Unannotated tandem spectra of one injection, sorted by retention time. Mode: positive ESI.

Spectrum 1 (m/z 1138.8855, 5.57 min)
233.2059 / 8.7
291.3247 / 12.9
349.1695 / 17.2
407.2463 / 11.5
465.1616 / 14.5
523.3421 / 12.6
639.2437 / 10.5
697.4117 / 9.9
1121.6707 / 100.0
1122.6611 / 48.4

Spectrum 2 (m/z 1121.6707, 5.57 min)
233.2166 / 23.0
291.2107 / 70.4
349.2764 / 100.0
407.2334 / 34.7
465.1927 / 22.4
581.4077 / 58.3
639.3266 / 53.1
755.4318 / 21.0
871.5175 / 32.0
929.3946 / 23.4

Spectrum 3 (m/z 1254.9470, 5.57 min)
291.2036 / 13.1
349.1861 / 16.4
407.2225 / 18.2
465.2471 / 19.2
523.1005 / 15.0
581.3046 / 15.2
697.3745 / 16.3
813.3299 / 13.1
1237.6792 / 100.0
1238.8192 / 44.5

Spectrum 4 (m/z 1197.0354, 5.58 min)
291.1817 / 19.1
349.2592 / 16.5
407.1685 / 19.2
465.3231 / 17.5
581.2574 / 15.9
639.2234 / 12.5
697.2856 / 13.0
813.3173 / 11.3
1179.6163 / 100.0
1180.6570 / 41.2

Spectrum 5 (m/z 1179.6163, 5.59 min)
289.1758 / 45.2
290.7823 / 52.5
349.3015 / 56.3
407.0388 / 77.8
465.2560 / 100.0
523.3694 / 41.6
581.3525 / 66.7
697.3472 / 47.3
871.4835 / 91.7
890.0687 / 47.7

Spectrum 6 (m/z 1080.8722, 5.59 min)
233.1356 / 12.8
291.1469 / 17.3
349.1469 / 16.5
407.2002 / 14.3
465.1255 / 13.8
523.2311 / 10.5
639.3172 / 8.7
697.3732 / 10.7
1063.6385 / 100.0
1064.7419 / 40.7

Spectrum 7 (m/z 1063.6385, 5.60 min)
233.2372 / 61.1
291.1938 / 100.0
349.2299 / 41.0
407.1298 / 54.0
465.2010 / 65.5
523.0844 / 49.1
581.2248 / 57.0
639.4119 / 58.4
755.4973 / 37.7
1005.7855 / 31.7

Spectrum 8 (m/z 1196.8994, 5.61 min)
291.3070 / 14.8
349.0837 / 17.7
407.2528 / 18.7
465.2289 / 13.0
523.2595 / 14.4
581.3500 / 11.2
755.2633 / 11.9
871.5075 / 8.0
1179.6274 / 100.0
1180.7620 / 36.9

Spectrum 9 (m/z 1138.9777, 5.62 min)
233.2620 / 12.1
291.1885 / 16.5
349.3427 / 16.5
407.1635 / 18.0
465.2941 / 16.4
523.2766 / 11.4
581.2809 / 11.3
755.3432 / 9.9
1121.6385 / 100.0
1122.7367 / 46.3

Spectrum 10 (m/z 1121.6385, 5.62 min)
233.2837 / 38.5
291.1962 / 70.9
349.3666 / 37.4
407.2688 / 100.0
465.1688 / 30.4
581.4903 / 38.5
639.3568 / 71.3
697.3410 / 34.3
987.3284 / 38.7
1063.6781 / 40.0

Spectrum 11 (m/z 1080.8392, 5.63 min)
233.1677 / 17.4
291.1149 / 16.8
349.1697 / 18.6
407.2459 / 13.0
465.2647 / 12.6
523.2686 / 12.0
581.2101 / 13.4
639.4382 / 9.8
1063.5665 / 100.0
1064.5911 / 47.6

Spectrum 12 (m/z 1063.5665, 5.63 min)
232.9474 / 46.6
291.2085 / 83.2
349.1865 / 100.0
407.2750 / 74.0
465.3784 / 91.7
523.2408 / 81.2
581.3452 / 73.8
697.3619 / 82.8
755.3282 / 59.9
929.2292 / 45.7

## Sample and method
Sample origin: Natrarchaeobius chitinivorans
MS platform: LTQ XL
Preparation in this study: Freeze-dried biomass extracted by modified Bligh-Dyer, redissolved in hexane:isopropanol:water, analysed by normal-phase HPLC-ion trap MS (LTQ XL).
Material: archaeal biomass lipid extract
Setting: hypersaline lake isolate
Data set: Lipidome of archaea From Hypersaline Lakes2
Keywords: amylolytic natronoarchaea, sulfur-respiring haloarchaea, hypersaline lakes, lipids, archaea
